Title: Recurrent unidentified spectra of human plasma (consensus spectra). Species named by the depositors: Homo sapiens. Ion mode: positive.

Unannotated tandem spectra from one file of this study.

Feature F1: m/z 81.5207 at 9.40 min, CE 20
strong (>30%): 56.9649
medium (5-30%): 79.0180
weak (<5%): 53.0387 54.0339 55.0543 74.9754 79.0543

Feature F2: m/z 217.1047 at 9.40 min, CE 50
strong (>30%): 55.9344 114.9715
medium (5-30%): 56.9648 60.0443 72.9372 84.9597 90.9477 104.9871 108.9580 125.9608 136.9529 148.9768
weak (<5%): 55.0542 70.0650 71.9292 74.9308 113.9635 131.9741 132.9820 137.9874 149.9846 153.9557 166.9872 178.2283 194.9436

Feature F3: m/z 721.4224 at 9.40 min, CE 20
strong (>30%): 721.4218

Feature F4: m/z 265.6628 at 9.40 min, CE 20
strong (>30%): 154.0863 184.1206 193.1259
medium (5-30%): 62.0602 99.0679 163.1013 171.1128 172.0968 196.1444 214.1551
weak (<5%): 95.0855 101.0597 111.0441 130.0499 135.0029 149.1037 153.1023 155.0896 173.1003 185.1144 194.1286 197.1287 215.1585 219.8979 237.9082 241.9178 243.0179 247.2423

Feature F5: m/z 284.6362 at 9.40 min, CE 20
strong (>30%): 221.1143 254.1100
medium (5-30%): 89.0598 90.0631 133.0860 134.0894 153.1023 154.0862 171.1128 199.0914 239.1491 261.0288 263.1155 276.1330
weak (<5%): 172.0967 178.1155 212.0994 214.1552 220.9060 230.9165

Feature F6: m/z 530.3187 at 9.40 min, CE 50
strong (>30%): 154.0863 172.0969
medium (5-30%): 153.1025 171.1130 197.1286
weak (<5%): 82.0652 110.0601 110.0965 126.0914 136.0757 144.1020 155.0895 173.1002 196.1446 214.1551 215.1392

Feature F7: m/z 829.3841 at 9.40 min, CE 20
strong (>30%): 324.1449 829.3832
medium (5-30%): 296.1499 453.1873 593.2463 611.2567 698.2877
weak (<5%): 80.9471 82.9441 110.0705 132.9864 135.0022 159.0919 309.0810 325.1476 435.1771 456.1873 522.2090 540.2198 583.2627 612.2585 680.2770 692.3254 699.2923 811.3710

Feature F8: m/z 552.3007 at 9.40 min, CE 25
strong (>30%): 552.3003
weak (<5%): 424.2529

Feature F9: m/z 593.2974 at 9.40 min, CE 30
strong (>30%): 555.6020 593.2969
medium (5-30%): 549.5988 549.9285 550.2619 555.9363 556.2703 581.6187 581.9506 583.2934 587.2933 587.6237 587.9569 588.2905
weak (<5%): 120.0784 172.0695 506.9123 512.9152 543.9244 544.2551 550.5950 555.2817 556.6051 558.6107 558.9447 582.2827 583.6276 588.6239

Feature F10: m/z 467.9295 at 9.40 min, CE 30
strong (>30%): 86.0948 129.1008 136.0742 249.1588
medium (5-30%): 60.0426 70.0634 84.0791 101.0694 106.0483 137.0775 226.1540 227.1015 250.1624 257.1230 277.1540 298.1387 314.6680 403.1822 404.1854
weak (<5%): 84.0427 131.1163 147.0425 186.0861 199.1065 242.1487 370.2447 385.1714 405.2133

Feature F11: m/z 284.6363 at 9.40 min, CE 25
strong (>30%): 221.1141
medium (5-30%): 89.0598 133.0860 153.1023 154.0863 171.1127 199.0916 212.1091 254.1099 263.1154 276.1332
weak (<5%): 62.0601 90.0632 134.0893 172.0969 190.0863 191.0801 200.0850 203.0227 203.0942 214.1554 220.9061 227.0701 239.1495 260.9328

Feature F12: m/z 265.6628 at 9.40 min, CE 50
strong (>30%): 154.0862 196.1444
medium (5-30%): 55.0543 62.0601 82.0652 83.0492 99.0679 100.0757 110.0601 110.0964 126.0914 153.1022 155.0896 171.1127 197.1285 214.1551
weak (<5%): 67.0543 69.0699 81.0699 84.9598 87.0554 95.0856 101.0597 111.0441 136.0756 144.1018 172.0968 197.1479

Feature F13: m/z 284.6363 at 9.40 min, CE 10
strong (>30%): 239.1492
medium (5-30%): 89.0598 90.0630 133.0860 134.0893 178.1155 261.0283 261.9327

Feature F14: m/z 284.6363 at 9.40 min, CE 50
strong (>30%): 153.1023 154.0863 159.0679 168.0732 184.0282 190.0863 227.0704
medium (5-30%): 62.0602 82.0652 144.0731 159.0330 166.0177 169.0669 170.1289 171.1128 177.0785 181.0906 196.1445 197.1286 199.0917 202.0388 208.0758 209.0597 210.0439 226.0864 228.0545 245.0809 252.1020

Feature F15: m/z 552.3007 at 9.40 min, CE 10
strong (>30%): 552.3006
weak (<5%): 551.5048

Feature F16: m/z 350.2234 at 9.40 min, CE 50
strong (>30%): 154.0862 184.1205
medium (5-30%): 82.0651 100.0756 110.0600 126.0913 153.1022 155.0896 171.1127 172.0969 196.1444 197.1284 214.1552
weak (<5%): 55.0542 62.0600 84.9597 90.9765 99.0678 110.0713 110.0964 111.0440 128.0704 144.1018 175.1154 197.1481 327.1846

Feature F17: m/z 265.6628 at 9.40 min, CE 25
strong (>30%): 62.0601 99.0679 154.0862 171.1128 172.0968 184.1206 193.1259 214.1551
medium (5-30%): 101.0598 111.0441 149.1039 153.1021 155.0896 163.1013 196.1444 197.1285 237.9082
weak (<5%): 55.0542 81.0699 95.0856 121.1011 129.0546 130.0498 169.9329 173.1002 185.1142 243.0177 247.2419

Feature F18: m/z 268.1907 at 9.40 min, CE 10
strong (>30%): 268.1906

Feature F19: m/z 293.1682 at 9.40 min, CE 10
strong (>30%): 293.1682
weak (<5%): 124.1121 149.0233 150.1277 163.0390 250.1259 251.9711 269.9817 270.0108 270.9958 275.1576 275.2009

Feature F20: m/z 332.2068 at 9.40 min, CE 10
strong (>30%): 332.2065
weak (<5%): 135.0028 239.2366 244.9293 264.9606 273.1329 290.8872 290.9222 291.0133 304.9533 308.8992 309.9296 313.2733

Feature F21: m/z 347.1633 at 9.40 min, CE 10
strong (>30%): 226.1436 347.1634
weak (<5%): 80.9477 98.0964 178.2298 227.1470 259.8953 278.8925 278.9765 279.9258 288.9217 304.9540 306.9889 324.0357

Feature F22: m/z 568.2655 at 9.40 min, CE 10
strong (>30%): 568.2658

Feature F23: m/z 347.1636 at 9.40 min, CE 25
strong (>30%): 98.0964
medium (5-30%): 80.9479 226.1436 347.1655
weak (<5%): 86.0963 90.9765 99.0997 110.0711 132.9872 149.0182 156.0840 191.9091 202.0894 227.1470 252.8727 266.1208 318.9319

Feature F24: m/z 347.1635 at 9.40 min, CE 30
strong (>30%): 98.0965
medium (5-30%): 80.9480 226.1438 347.1666
weak (<5%): 70.0651 81.0698 86.0963 90.9765 99.0998 110.0712 149.0186 156.0841 202.0895 252.8727 252.9812 266.1206

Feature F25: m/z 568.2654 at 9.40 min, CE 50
strong (>30%): 154.0862 227.0703 228.0543 245.0807 270.1124 296.0916 337.1070 362.1385 379.1653 380.1487 397.1757
medium (5-30%): 153.1022 184.0279 209.0597 210.0435 229.0604 230.0447 246.0650 252.1018 269.1283 295.1073 319.0958 344.1276 355.1175 361.1544 422.2070 423.1554 550.2531

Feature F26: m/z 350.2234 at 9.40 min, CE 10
strong (>30%): 350.2235
medium (5-30%): 341.2187 341.7096
weak (<5%): 172.0965 256.1661 278.1788 282.9053 286.6925 309.0634 319.6972 327.1847 332.7049 342.2115

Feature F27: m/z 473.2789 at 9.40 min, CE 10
strong (>30%): 473.2788
weak (<5%): 172.0965 464.2735

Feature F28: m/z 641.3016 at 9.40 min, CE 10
strong (>30%): 641.3008
weak (<5%): 204.1314 505.2596 611.2674 632.2959 632.7964

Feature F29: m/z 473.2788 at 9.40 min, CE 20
strong (>30%): 172.0967 400.7416 401.2430 473.2789
medium (5-30%): 154.0859 171.1127 328.2044 342.2022 391.7360 401.7443 409.2548 464.2735 464.7750
weak (<5%): 86.0963 173.1000 189.1234 392.2380 400.2491 400.7731 409.7571 465.2768

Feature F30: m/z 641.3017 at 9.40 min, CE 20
strong (>30%): 204.1320 226.0802 244.0908 412.1449 505.2607 604.3301 641.3011
medium (5-30%): 102.0523 120.0779 327.1284 333.1750 338.0973 355.1233 373.1338 395.1180 404.2126 506.2640 519.7568 531.2186 559.2145 560.2123 577.2243 605.3323 623.2906 623.7881 624.2881 632.2971 632.7921

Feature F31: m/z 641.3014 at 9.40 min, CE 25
strong (>30%): 102.0522 204.1320 226.0800 244.0907 395.1180 404.2125 412.1447 505.2606 604.3297
medium (5-30%): 84.0416 120.0781 199.0688 209.0534 216.0956 227.0639 315.1646 327.1282 333.1752 338.0967 355.1231 373.1333 394.1346 506.2627 531.2191 559.2141 605.3324 623.2901 623.7861

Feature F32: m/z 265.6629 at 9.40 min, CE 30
strong (>30%): 99.0679 154.0862 184.1206 196.1444
medium (5-30%): 62.0601 101.0597 111.0441 149.1038 153.1022 155.0895 171.1128 172.0968 193.1260 197.1285 214.1550
weak (<5%): 55.0543 81.0699 83.0491 95.0856 100.0758 129.0546 130.0499 135.1168 144.1019 163.1012 169.9328 237.9085 243.0174

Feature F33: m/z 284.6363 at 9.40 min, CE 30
strong (>30%): 221.1142
medium (5-30%): 62.0601 89.0598 153.1023 154.0863 171.1129 190.0864 191.0801 199.0916 211.0917 212.1091 232.1209 254.1096 263.1153 276.1337
weak (<5%): 90.0631 133.0860 172.0969 196.1443 200.0852 203.0941 210.1079 212.0817 214.1555 221.0338 227.0703 245.0809 246.0647

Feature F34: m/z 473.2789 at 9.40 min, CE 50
strong (>30%): 154.0862 172.0967
medium (5-30%): 153.1020 155.0895 171.1127 197.1284
weak (<5%): 55.0542 82.0650 83.0491 86.0964 100.0756 101.0596 110.0600 110.0713 110.0963 111.0439 126.0912 173.1000 196.1443 198.1326 215.1388 227.1392 245.1496 270.1815 287.2076 288.1914 415.2554 440.2870

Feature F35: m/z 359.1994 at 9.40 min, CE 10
strong (>30%): 359.1991
medium (5-30%): 254.1611 341.3046
weak (<5%): 267.2680 353.1952

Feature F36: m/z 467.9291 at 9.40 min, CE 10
strong (>30%): 467.9290
weak (<5%): 106.0479 249.1584 277.1532 314.6675 387.7280 388.2297 458.7028 458.9538 461.9254 462.2580

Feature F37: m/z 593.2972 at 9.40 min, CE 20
strong (>30%): 593.2970
weak (<5%): 555.6032 555.9366 587.2935 587.6239 587.9569 588.2909

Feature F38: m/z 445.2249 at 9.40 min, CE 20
strong (>30%): 440.9680 441.2187 445.2246
medium (5-30%): 70.0269 86.0947 87.0535 333.1368 436.4653 436.7135 436.9635 437.2138 441.4692 441.7198
weak (<5%): 88.0376 120.0792 416.7153 416.8656 419.2095 426.2089 426.4593 429.7133 429.9636 430.2145 432.4560 432.7062 437.4642 440.7221 441.9695

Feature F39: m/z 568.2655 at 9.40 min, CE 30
strong (>30%): 568.2658
medium (5-30%): 154.0862 172.0968 380.1486 397.1757 550.2548
weak (<5%): 171.1125 197.1281 215.1385 337.1065 355.1172 379.1655 440.2200 507.2130 525.2263 551.2575

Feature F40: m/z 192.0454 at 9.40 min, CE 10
strong (>30%): 192.0453
weak (<5%): 56.9649 59.0493 91.0544 128.0193 128.9860 144.0784 145.9660 146.0299 146.0964 146.9966 149.0234 150.0267 151.0353 152.0529 161.0414 167.9509 167.9767 168.0247 168.9469 170.0125 170.0469 174.0552

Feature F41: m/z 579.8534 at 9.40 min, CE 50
strong (>30%): 154.0862 172.0968
medium (5-30%): 153.1021 155.0894 171.1126 196.1447 197.1284 215.1389
weak (<5%): 57.0699 67.0542 71.0855 81.0697 82.0650 83.0855 85.1012 95.0855 110.0599 110.0963 126.0913 144.1019 173.0999 189.1236 214.1551 227.1390 245.1498 270.1814 342.2028 367.2344

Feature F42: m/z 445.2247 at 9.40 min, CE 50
strong (>30%): 70.0269 84.0791 86.0948 87.0536 110.0696 120.0793 129.1008
medium (5-30%): 69.0680 70.0633 80.9462 84.0426 85.0378 88.0376 95.0585 98.0219 101.0694 112.0854 121.0825 127.0486 177.1010 197.1273 209.1021 232.9271 254.1237 268.1399 366.6767
weak (<5%): 242.1488 250.9376

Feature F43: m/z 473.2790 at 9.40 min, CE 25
strong (>30%): 172.0967 400.7417 401.2434
medium (5-30%): 154.0863 171.1128 173.1001 328.2046 342.2022 391.7365 401.7432 464.2731
weak (<5%): 86.0964 189.1233 315.6891 328.7063 392.2390 400.2494 409.2543 433.2657 459.2810 464.7746 473.2727 473.2789

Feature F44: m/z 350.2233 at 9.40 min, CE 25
strong (>30%): 171.1127 184.1205 269.1731
medium (5-30%): 90.9764 128.0705 154.0861 172.0967 193.1258 248.1535 278.1781
weak (<5%): 62.0599 100.0754 153.1019 155.0892 173.1001 188.1393 214.1548 256.1661 282.9050 332.7051 341.2182 341.7108 342.2025

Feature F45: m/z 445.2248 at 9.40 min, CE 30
strong (>30%): 70.0269 86.0947 87.0536 88.0375 120.0791
medium (5-30%): 80.9460 84.0426 84.0790 98.0216 101.0691 110.0695 127.0483 129.1007 132.1002 144.0750 172.0702 177.1009 268.1395 276.1151 333.1365 416.2620 419.2095 419.4608 426.2083 436.7135
weak (<5%): 242.1486 359.0272 406.8602

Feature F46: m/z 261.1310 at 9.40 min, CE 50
strong (>30%): 56.9642 84.9591 91.0537 261.1309
medium (5-30%): 55.9335 58.9599 93.0567 93.0690 102.9695 106.0644 111.8913 116.0012 121.0165 129.9019 134.0119 143.8810 147.9126 160.0276 164.9991 165.9232 178.0383 183.9338 186.9731 192.0328 193.9185 204.9837 210.0433 241.0257

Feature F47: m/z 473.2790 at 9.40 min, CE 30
strong (>30%): 172.0967
medium (5-30%): 154.0862 171.1127 173.1004 328.2046 400.7418 401.2434
weak (<5%): 86.0962 110.0710 155.0897 189.1235 197.1281 215.1390 243.1526 324.1920 328.7074 336.7174 342.2027 391.7379 400.2506 401.7444 415.2566 433.2671 459.2837 473.2750

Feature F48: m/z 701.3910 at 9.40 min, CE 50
strong (>30%): 70.0620 84.0777 86.0934 129.0994 136.0729 227.1003
medium (5-30%): 80.9447 84.0414 101.0680 106.0469 110.0684 137.0760 168.0738 186.0847 199.1052 226.1526 249.1576 257.1218 298.1379 403.1804
weak (<5%): 91.0509 119.0459 131.1148 154.0834 200.1367 239.1118 240.0953 270.1062

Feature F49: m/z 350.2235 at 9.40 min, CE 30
strong (>30%): 154.0862 171.1127 184.1205
medium (5-30%): 90.9766 172.0967 269.1732
weak (<5%): 62.0599 111.0440 128.0704 153.1021 155.0895 175.1144 193.1257 196.1445 197.1283 214.1549 232.9280 248.1531 278.1791 327.1852 341.2186

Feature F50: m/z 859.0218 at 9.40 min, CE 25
strong (>30%): 859.0236
medium (5-30%): 129.1023 437.7166 438.2182 500.7744 630.3223 855.1749 855.4214 855.6149 855.6772 855.8272 855.9223 856.0154 856.2301 856.4219
weak (<5%): 84.0807 106.0497 438.7208 491.7710 501.2761 565.2969 677.3549 743.4059 828.6242 838.4190 838.6100 851.0229 856.6260

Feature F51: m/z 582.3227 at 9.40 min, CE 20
strong (>30%): 192.0455 413.2661
medium (5-30%): 414.2693
weak (<5%): 129.1024 193.0491
